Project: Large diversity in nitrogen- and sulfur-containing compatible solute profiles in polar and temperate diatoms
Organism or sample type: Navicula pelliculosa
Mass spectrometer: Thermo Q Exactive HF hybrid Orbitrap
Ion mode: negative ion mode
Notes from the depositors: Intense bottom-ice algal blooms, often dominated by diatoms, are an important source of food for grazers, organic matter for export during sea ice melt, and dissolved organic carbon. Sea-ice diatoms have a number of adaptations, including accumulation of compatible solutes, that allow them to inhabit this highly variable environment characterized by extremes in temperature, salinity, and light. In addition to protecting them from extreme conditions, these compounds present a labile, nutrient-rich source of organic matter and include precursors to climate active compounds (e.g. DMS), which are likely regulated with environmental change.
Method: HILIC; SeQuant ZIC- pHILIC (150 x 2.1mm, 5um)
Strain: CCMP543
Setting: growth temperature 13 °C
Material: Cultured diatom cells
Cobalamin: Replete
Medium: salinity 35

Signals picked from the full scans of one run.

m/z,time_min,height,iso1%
336.899,8.49,7.2e4,-
256.094,8.51,5.3e5,-
246.057,8.51,4.6e5,-
258.921,8.51,2.4e5,-
61.027,8.51,2.2e5,-
209.934,8.51,2.1e5,-
88.987,8.51,2.0e5,-
130.956,8.51,1.6e5,-
150.886,8.51,1.6e5,-
169.098,8.51,1.5e5,-
170.996,8.51,1.5e5,-
136.990,8.51,1.5e5,-
144.056,8.51,1.2e5,-
101.060,8.51,1.1e5,-
99.019,8.51,1.0e5,-
131.998,8.51,7.6e4,-
154.017,8.52,8.9e4,-
154.880,8.52,7.5e4,-
171.138,8.52,7.4e4,-
171.067,8.54,3.8e5,-
130.040,8.54,3.6e5,-
198.078,8.54,1.5e5,-
97.040,8.54,9.8e4,-
108.019,8.54,9.0e4,-
145.051,8.55,6.1e5,-
286.912,8.55,4.7e5,-
60.869,8.55,4.6e5,-
162.842,8.55,2.1e5,-
164.839,8.55,1.7e5,-
60.966,8.55,1.5e5,-
73.028,8.55,1.4e5,-
364.890,8.55,1.3e5,-
176.858,8.55,9.7e4,-
199.170,8.55,8.8e4,-
171.012,8.57,2.6e5,-
61.036,8.57,1.9e5,-
138.066,8.57,1.5e5,-
227.510,8.57,1.4e5,-
143.107,8.57,1.2e5,-
138.019,8.57,8.9e4,-
311.912,8.57,8.0e4,-
174.077,8.57,5.7e4,-
92.049,8.58,1.2e5,-
128.998,8.58,9.2e4,-
206.163,8.58,8.3e4,-
337.153,8.58,7.1e4,-
146.045,8.60,1.6e5,-
108.936,8.60,9.0e4,-
314.906,8.62,1.7e5,-
325.185,8.62,1.4e5,-
132.885,8.62,1.2e5,-
268.801,8.62,9.9e4,-
118.000,8.62,9.5e4,-
293.177,8.62,9.5e4,-
110.898,8.62,9.0e4,-
211.109,8.62,8.8e4,-
276.932,8.62,8.5e4,-
95.975,8.62,7.6e4,-
117.018,8.62,6.4e4,-
156.997,8.63,6.6e5,-
166.054,8.63,3.8e5,-
248.054,8.63,1.8e5,-
71.013,8.63,1.0e5,-
61.006,8.65,1.8e5,-
146.071,8.65,1.4e5,-
210.059,8.65,1.4e5,-
109.941,8.65,9.7e4,-
243.062,8.65,6.9e4,-
150.041,8.66,1.1e5,-
61.017,8.68,2.2e5,-
173.046,8.68,8.7e4,-
225.089,8.68,7.3e4,-
100.039,8.69,7.4e4,-
115.003,8.69,6.3e4,-
60.980,8.71,1.2e5,-
233.078,8.72,8.5e4,-
313.909,8.72,8.4e4,-
233.155,8.72,6.9e4,-
269.055,8.74,4.2e5,-
174.077,8.74,8.7e4,-
92.024,8.75,5.5e5,-
65.013,8.75,5.4e5,-
91.029,8.75,5.0e5,-
171.067,8.75,4.0e5,-
136.051,8.75,3.7e5,-
163.062,8.75,3.5e5,-
118.040,8.75,3.0e5,-
159.067,8.75,2.9e5,-
65.997,8.75,2.9e5,-
111.055,8.75,1.9e5,-
124.051,8.75,1.8e5,-
108.019,8.75,1.7e5,-
66.009,8.75,1.7e5,-
93.008,8.75,1.5e5,-
111.019,8.75,1.2e5,-
96.056,8.75,1.0e5,-
161.082,8.75,8.6e4,-
171.138,8.75,7.6e4,-
123.019,8.75,6.9e4,-
120.056,8.77,3.9e5,-
186.078,8.77,2.3e5,-
147.067,8.77,2.2e5,-
144.056,8.77,2.0e5,-
116.024,8.77,1.3e5,-
183.067,8.77,1.1e5,-
114.901,8.77,7.7e4,-
108.056,8.77,6.5e4,-
60.983,8.79,5.8e5,-
114.935,8.79,1.7e5,-
271.052,8.79,1.3e5,-
227.514,8.79,1.2e5,-
134.071,8.79,8.5e4,-
173.104,8.79,5.1e4,-
210.059,8.80,8.1e4,-
135.944,8.82,7.4e5,-
149.046,8.82,1.3e5,-
184.062,8.82,1.0e5,-
165.077,8.82,7.5e4,-
141.001,8.82,6.1e4,-
108.936,8.83,7.4e4,-
107.037,8.83,6.4e4,-
336.899,8.85,6.3e4,-
131.035,8.86,6.2e5,-
130.040,8.86,5.1e5,-
157.051,8.86,4.6e5,-
133.051,8.86,3.5e5,-
189.078,8.86,1.8e5,-
89.013,8.86,1.8e5,-
160.051,8.86,1.5e5,-
185.083,8.86,1.3e5,-
187.072,8.86,1.1e5,-
190.073,8.86,1.1e5,-
146.035,8.86,1.1e5,-
169.051,8.86,1.0e5,-
133.040,8.86,9.4e4,-
156.056,8.86,8.9e4,-
213.089,8.86,8.8e4,-
203.093,8.86,6.5e4,-
63.999,8.86,6.3e4,-
198.078,8.89,1.7e5,-
202.073,8.89,1.2e5,-
201.078,8.89,9.9e4,-
120.019,8.89,6.8e4,-
114.935,8.91,2.1e5,-
201.113,8.91,1.0e5,-
225.089,8.92,7.2e4,-
206.163,8.92,7.0e4,-
61.010,8.94,7.2e4,-
364.890,8.96,7.4e4,-
129.091,8.96,4.7e4,-
220.119,8.97,2.9e5,-
348.870,8.97,6.6e4,-
346.872,8.97,5.6e4,-
60.974,9.02,6.2e4,-
152.871,9.02,5.6e4,-
150.860,9.03,3.1e4,-
61.001,9.05,4.3e5,-
60.983,9.08,4.4e5,-
130.040,9.08,4.2e5,-
131.035,9.08,4.0e5,-
90.009,9.08,2.0e5,-
61.017,9.08,1.6e5,-
89.013,9.08,1.2e5,-
202.073,9.08,1.0e5,-
172.062,9.08,1.0e5,-
201.077,9.08,6.4e4,-
135.055,9.08,6.3e4,-
156.056,9.08,5.4e4,-
157.005,9.09,1.7e5,-
119.024,9.09,9.0e4,-
160.051,9.09,8.8e4,-
161.083,9.09,6.9e4,-
188.057,9.09,5.9e4,-
60.869,9.11,2.6e5,-
116.071,9.11,1.4e5,-
79.956,9.11,1.3e5,-
60.957,9.12,1.1e5,-
61.998,9.12,7.3e4,-
162.842,9.15,7.0e5,-
164.839,9.15,6.8e5,-
61.002,9.15,2.0e5,-
72.992,9.15,1.9e5,-
182.856,9.15,8.6e4,-
182.861,9.15,7.6e4,-
194.804,9.15,3.5e4,-
144.969,9.17,3.9e4,-
257.098,9.18,1.1e5,-
233.155,9.18,5.7e4,-
61.000,9.20,2.9e5,-
152.995,9.22,7.6e4,-
146.054,9.22,4.5e4,-
99.008,9.23,5.0e4,-
142.040,9.25,4.9e4,-
233.924,9.25,4.2e4,-
119.060,9.25,3.4e4,-
232.925,9.26,3.2e5,-
287.912,9.26,8.0e4,-
133.059,9.26,7.2e4,-
161.083,9.26,6.6e4,-
169.051,9.26,6.4e4,-
